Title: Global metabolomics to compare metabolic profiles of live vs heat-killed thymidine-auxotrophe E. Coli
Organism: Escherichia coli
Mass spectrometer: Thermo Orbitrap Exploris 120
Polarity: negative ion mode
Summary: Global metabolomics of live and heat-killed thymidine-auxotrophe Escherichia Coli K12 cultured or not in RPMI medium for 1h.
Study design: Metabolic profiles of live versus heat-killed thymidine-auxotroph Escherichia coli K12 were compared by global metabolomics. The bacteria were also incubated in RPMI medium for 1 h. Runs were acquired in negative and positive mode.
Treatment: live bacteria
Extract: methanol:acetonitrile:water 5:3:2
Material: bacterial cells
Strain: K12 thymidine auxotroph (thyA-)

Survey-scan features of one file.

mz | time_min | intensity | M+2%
197.808 | 3.83 | 6.0e5 | -
195.811 | 3.83 | 4.7e5 | -
199.805 | 3.83 | 3.0e5 | -
294.831 | 3.83 | 1.8e5 | -
234.820 | 3.83 | 1.7e5 | -
199.170 | 3.83 | 1.6e5 | -
196.895 | 3.83 | 9.8e4 | -
464.882 | 3.83 | 8.6e4 | -
143.916 | 3.83 | 7.1e4 | -
213.880 | 3.83 | 6.4e4 | -
150.890 | 3.83 | 1.1e5 | -
353.856 | 3.83 | 8.2e4 | -
357.023 | 3.83 | 6.7e4 | -
391.828 | 3.83 | 6.2e4 | -
177.903 | 3.83 | 6.0e4 | -
255.822 | 3.84 | 1.4e5 | -
201.802 | 3.84 | 7.2e4 | -
222.125 | 3.84 | 1.2e5 | -
334.798 | 3.85 | 6.7e5 | 68
300.103 | 3.85 | 7.9e4 | -
295.831 | 3.85 | 7.1e4 | -
176.884 | 3.85 | 6.7e4 | -
342.798 | 3.85 | 4.5e5 | -
352.856 | 3.85 | 2.6e5 | -
256.902 | 3.85 | 9.8e4 | -
154.928 | 3.85 | 7.8e4 | -
463.883 | 3.85 | 7.3e4 | -
452.791 | 3.85 | 6.9e4 | -
208.935 | 3.86 | 2.0e5 | -
257.819 | 3.86 | 1.3e5 | -
117.929 | 3.86 | 4.9e5 | -
161.100 | 3.86 | 3.6e5 | -
151.040 | 3.86 | 1.1e5 | -
94.981 | 3.86 | 5.5e5 | -
176.936 | 3.87 | 1.1e5 | -
466.883 | 3.87 | 9.2e4 | -
335.797 | 3.87 | 1.2e5 | -
460.884 | 3.87 | 6.6e4 | -
174.887 | 3.88 | 2.0e5 | -
106.041 | 3.88 | 1.3e5 | -
